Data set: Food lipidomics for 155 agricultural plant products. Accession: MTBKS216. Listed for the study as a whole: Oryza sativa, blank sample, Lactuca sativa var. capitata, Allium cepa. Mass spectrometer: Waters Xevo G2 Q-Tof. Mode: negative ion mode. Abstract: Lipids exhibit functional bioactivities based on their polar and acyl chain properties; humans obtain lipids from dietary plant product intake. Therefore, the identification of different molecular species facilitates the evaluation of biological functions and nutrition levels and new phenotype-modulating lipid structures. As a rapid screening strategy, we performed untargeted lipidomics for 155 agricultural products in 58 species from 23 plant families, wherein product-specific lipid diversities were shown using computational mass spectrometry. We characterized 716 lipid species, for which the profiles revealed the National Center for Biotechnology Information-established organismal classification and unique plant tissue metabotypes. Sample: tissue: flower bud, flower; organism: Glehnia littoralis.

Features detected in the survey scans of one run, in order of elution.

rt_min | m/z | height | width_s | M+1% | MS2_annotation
5.84 | 545.458 | 2.9e4 | 5 | 40 | C35H61O4-
5.84 | 843.628 | 1.2e3 | 9 | - |
5.86 | 688.601 | 1.3e3 | 3 | 29 |
5.87 | 698.629 | 2.8e3 | 4 | 51 |
5.87 | 699.502 | 2.2e3 | 8 | - |
5.87 | 682.636 | 2.2e3 | 5 | - |
5.88 | 745.632 | 3.0e3 | 5 | 41 |
5.88 | 718.613 | 2.8e3 | 6 | 41 |
5.88 | 857.650 | 2.6e3 | 7 | 75 |
5.88 | 716.636 | 1.3e3 | 4 | - |
5.89 | 683.637 | 1.6e3 | 4 | 22 |
5.89 | 842.617 | 1.5e3 | 6 | 81 |
5.91 | 728.638 | 4.8e3 | 7 | - |
5.92 | 710.631 | 1.2e4 | 4 | 50 | C43H84NO6-
5.92 | 824.612 | 2.4e3 | 5 | 54 |
5.93 | 727.620 | 4.5e3 | 5 | - |
5.93 | 700.604 | 3.3e3 | 5 | 39 |
5.93 | 665.623 | 1.3e3 | 5 | - |
5.93 | 757.632 | 1.2e3 | 4 | 49 |
5.95 | 740.640 | 1.9e3 | 6 | 56 |
5.95 | 664.623 | 1.7e3 | 6 | - |
5.95 | 730.615 | 1.2e3 | 6 | - |
5.96 | 883.667 | 1.5e4 | 5 | 66 |
5.96 | 703.600 | 1.2e3 | 4 | - |
5.97 | 873.639 | 2.9e3 | 6 | 60 |
5.97 | 180.841 | 1.4e3 | 4 | - |
5.98 | 543.478 | 4.8e3 | 7 | 31 |
5.98 | 900.662 | 2.2e3 | 8 | 52 |
5.99 | 761.572 | 1.1e3 | 5 | - |
5.99 | 762.579 | 1.0e3 | 5 | - |
6.00 | 589.484 | 3.7e3 | 4 | 43 |
6.02 | 845.650 | 3.3e3 | 5 | 51 |
6.03 | 826.632 | 1.2e4 | 8 | 52 | PE 42:2, C47H90NO8P [M-H]-
6.03 | 437.437 | 1.2e3 | 4 | - |
6.05 | 517.463 | 3.5e4 | 6 | 40 | C34H61O3-
6.05 | 857.651 | 5.4e3 | 6 | 67 |
6.05 | 423.418 | 4.8e3 | 8 | 34 |
6.07 | 423.422 | 5.0e3 | 8 | 32 |
6.07 | 100.934 | 2.0e3 | 32 | - |
6.07 | 1387.107 | 1.2e3 | 5 | - |
6.09 | 559.474 | 1.6e5 | 7 | 38 | C36H63O4-
6.09 | 719.456 | 9.7e3 | 5 | 48 |
6.09 | 1120.954 | 4.8e3 | 6 | - |
6.09 | 643.504 | 2.8e3 | 6 | - |
6.09 | 158.976 | 2.4e3 | 8 | - |
6.09 | 644.504 | 2.1e3 | 5 | - |
6.12 | 622.468 | 5.4e3 | 9 | 43 |
6.14 | 712.646 | 4.7e3 | 6 | - |
6.14 | 702.613 | 1.4e3 | 7 | 64 |
6.15 | 585.489 | 2.1e3 | 7 | - |
6.16 | 713.641 | 1.9e3 | 2 | - |
6.18 | 724.648 | 2.4e3 | 5 | 45 |
6.19 | 859.665 | 2.0e4 | 6 | 65 |
6.19 | 754.657 | 2.7e3 | 5 | 28 |
6.19 | 708.656 | 1.2e3 | 5 | - |
6.20 | 849.640 | 3.5e3 | 7 | 70 |
6.20 | 744.627 | 2.0e3 | 6 | - |
6.20 | 709.652 | 1.1e3 | 5 | - |
6.21 | 876.655 | 1.6e3 | 7 | - |
6.27 | 885.681 | 4.5e3 | 6 | 73 |
6.27 | 697.479 | 2.5e3 | 61 | - |
6.27 | 914.685 | 1.3e3 | 5 | - |
6.27 | 423.422 | 4.3e3 | 3 | 32 |
6.28 | 875.659 | 1.5e3 | 3 | 53 |
6.28 | 841.654 | 1.8e3 | 5 | - |
6.28 | 887.691 | 1.1e3 | 2 | - |
6.28 | 902.677 | 1.0e3 | 3 | - |
6.29 | 914.681 | 1.6e3 | 10 | - |
6.30 | 840.649 | 2.8e3 | 6 | - |
6.32 | 451.451 | 1.3e4 | 5 | 30 |
6.32 | 180.840 | 1.1e3 | 7 | - |
6.33 | 573.487 | 2.4e3 | 5 | 28 |
6.34 | 531.405 | 4.0e3 | 5 | 26 |
6.38 | 726.662 | 1.3e3 | 5 | - |
6.39 | 915.681 | 1.1e3 | 4 | - |
6.41 | 756.664 | 9.7e2 | 7 | - |
6.41 | 700.498 | 1.2e3 | 17 | - |
6.42 | 790.603 | 1.4e3 | 2 | - |
6.43 | 755.648 | 1.4e3 | 3 | - |
6.44 | 852.621 | 1.4e3 | 3 | - |
6.45 | 738.659 | 3.0e3 | 4 | 55 |
6.45 | 789.605 | 3.0e3 | 4 | 47 |
6.45 | 673.478 | 1.7e3 | 22 | - |
6.45 | 696.470 | 1.1e3 | 33 | - |
6.46 | 673.487 | 1.4e3 | 5 | - |
6.48 | 109.041 | 1.1e3 | 10 | - |
6.49 | 732.638 | 1.1e3 | 4 | - |
6.50 | 572.513 | 1.1e3 | 3 | - |
6.51 | 914.688 | 1.1e3 | 4 | - |
6.51 | 197.808 | 1.2e3 | 6 | - |
6.51 | 571.508 | 2.1e3 | 4 | - |
6.51 | 617.514 | 2.1e3 | 4 | - |
6.51 | 700.497 | 1.1e3 | 3 | - |
6.52 | 731.634 | 2.1e3 | 4 | - |
6.52 | 854.658 | 1.5e3 | 1 | - |
6.54 | 854.668 | 1.6e3 | 2 | - |
6.54 | 698.485 | 1.5e3 | 11 | - |
6.54 | 885.686 | 1.0e3 | 6 | - |
6.56 | 180.841 | 1.5e3 | 7 | - |
6.56 | 855.663 | 1.1e3 | 6 | - |
6.57 | 671.465 | 3.3e3 | 19 | - |
6.57 | 854.659 | 1.4e3 | 4 | - |
6.58 | 587.504 | 1.9e3 | 4 | - |
6.58 | 928.692 | 9.7e2 | 3 | - |
6.58 | 451.452 | 1.8e3 | 4 | 39 |
6.59 | 545.494 | 1.6e3 | 5 | - |
6.59 | 673.480 | 1.2e3 | 5 | - |
6.62 | 740.683 | 1.8e3 | 4 | 45 |
6.64 | 887.696 | 4.3e3 | 5 | - |
6.65 | 889.708 | 1.3e3 | 3 | - |
6.65 | 877.669 | 1.1e3 | 4 | - |
6.66 | 958.744 | 1.1e3 | 3 | - |
6.67 | 888.700 | 2.7e3 | 5 | - |
6.70 | 672.473 | 1.8e3 | 6 | - |
6.70 | 957.737 | 1.3e3 | 5 | - |
6.74 | 197.807 | 9.8e2 | 3 | - |
6.74 | 1446.944 | 1.7e3 | 7 | - |
6.76 | 1445.942 | 2.1e3 | 8 | - |
6.77 | 699.495 | 2.4e3 | 56 | - |
6.80 | 451.450 | 1.1e3 | 4 | 43 |
6.80 | 180.839 | 1.1e3 | 7 | - |
6.80 | 696.467 | 1.2e3 | 14 | - |
6.81 | 671.466 | 3.0e3 | 2 | 36 |
6.81 | 109.039 | 1.1e3 | 3 | - |
6.82 | 698.489 | 1.3e3 | 2 | - |
6.82 | 197.809 | 1.2e3 | 2 | - |
6.82 | 673.479 | 1.3e3 | 22 | - |
6.84 | 178.843 | 2.2e3 | 17 | - |
6.84 | 672.466 | 1.2e3 | 7 | - |
6.85 | 560.435 | 2.7e3 | 3 | - |
6.86 | 559.437 | 6.6e3 | 5 | 41 |
6.87 | 817.625 | 1.7e3 | 3 | 62 |
6.96 | 1447.956 | 1.1e4 | 9 | - |
6.96 | 1449.964 | 4.7e3 | 10 | 45 |
6.98 | 1470.941 | 9.7e2 | 8 | 43 |
6.99 | 1448.960 | 9.7e3 | 9 | - |
7.03 | 949.722 | 9.5e2 | 4 | - |
7.05 | 1469.941 | 1.1e3 | 10 | - |
7.05 | 959.756 | 2.3e3 | 5 | 60 |
7.08 | 698.483 | 1.2e3 | 3 | - |
7.11 | 915.730 | 1.0e3 | 3 | - |
7.11 | 671.464 | 3.0e3 | 9 | 32 |
7.12 | 699.495 | 1.7e3 | 14 | - |
7.14 | 673.475 | 1.0e3 | 5 | - |
7.14 | 672.463 | 9.9e2 | 3 | - |
7.18 | 178.842 | 1.9e3 | 7 | - |
7.20 | 696.465 | 1.1e3 | 5 | - |
7.21 | 180.840 | 1.2e3 | 3 | - |
7.21 | 1450.965 | 1.5e3 | 2 | 44 |
7.24 | 1449.967 | 1.8e3 | 9 | 80 |
7.26 | 1447.968 | 1.6e3 | 2 | - |
7.26 | 1448.950 | 1.4e3 | 4 | - |
7.26 | 716.640 | 1.9e3 | 4 | - |
7.26 | 759.631 | 9.7e2 | 4 | 49 |
7.27 | 715.639 | 3.3e3 | 3 | - |
7.28 | 673.477 | 1.3e3 | 9 | 27 |
7.29 | 197.809 | 1.4e3 | 9 | - |
7.30 | 1450.971 | 1.6e3 | 4 | - |
7.30 | 1447.957 | 1.3e3 | 6 | - |
7.31 | 773.607 | 3.2e3 | 4 | 44 |
7.31 | 699.488 | 1.7e3 | 4 | - |
7.32 | 178.842 | 2.3e3 | 13 | - |
7.32 | 299.199 | 1.1e3 | 4 | - |
7.34 | 587.467 | 3.6e3 | 5 | 39 |
7.34 | 698.477 | 1.5e3 | 2 | - |
7.35 | 695.464 | 2.1e3 | 34 | - |
7.35 | 773.601 | 1.4e3 | 2 | - |
7.35 | 699.498 | 1.5e3 | 8 | 45 |
7.37 | 176.844 | 1.7e3 | 7 | - |
7.40 | 109.041 | 1.1e3 | 3 | - |
7.41 | 961.774 | 1.0e3 | 3 | 52 |
7.43 | 671.465 | 3.3e3 | 56 | 32 |
7.44 | 941.733 | 9.6e2 | 3 | 75 |
7.48 | 178.843 | 2.2e3 | 14 | - |
7.50 | 180.841 | 1.2e3 | 11 | - |
7.50 | 699.490 | 1.3e3 | 5 | - |
7.51 | 699.503 | 9.9e2 | 2 | - |
7.51 | 697.472 | 1.8e3 | 4 | - |
7.53 | 943.756 | 4.0e3 | 4 | - |
7.54 | 933.724 | 1.2e3 | 3 | 46 |
7.54 | 158.976 | 1.6e3 | 11 | - |
7.55 | 944.759 | 2.1e3 | 5 | - |
7.57 | 945.767 | 1.1e3 | 4 | - |
7.60 | 673.476 | 1.5e3 | 7 | 30 |
7.62 | 699.501 | 1.8e3 | 4 | - |
7.63 | 673.484 | 1.1e3 | 4 | - |
7.66 | 299.198 | 1.3e3 | 2 | - |
7.66 | 672.468 | 1.0e3 | 10 | - |
7.66 | 697.482 | 2.0e3 | 13 | - |
7.67 | 695.466 | 2.0e3 | 19 | - |
7.69 | 109.035 | 1.0e3 | 2 | - |
7.69 | 698.482 | 9.7e2 | 2 | - |
7.70 | 801.636 | 2.0e3 | 3 | 69 |
7.71 | 176.844 | 1.3e3 | 8 | - |
7.73 | 178.842 | 2.2e3 | 15 | - |
7.75 | 176.843 | 1.6e3 | 11 | - |
7.77 | 957.774 | 1.3e3 | 2 | 91 |
7.78 | 957.783 | 2.1e3 | 3 | - |
7.80 | 673.489 | 1.0e3 | 2 | - |
7.81 | 180.840 | 1.3e3 | 13 | - |
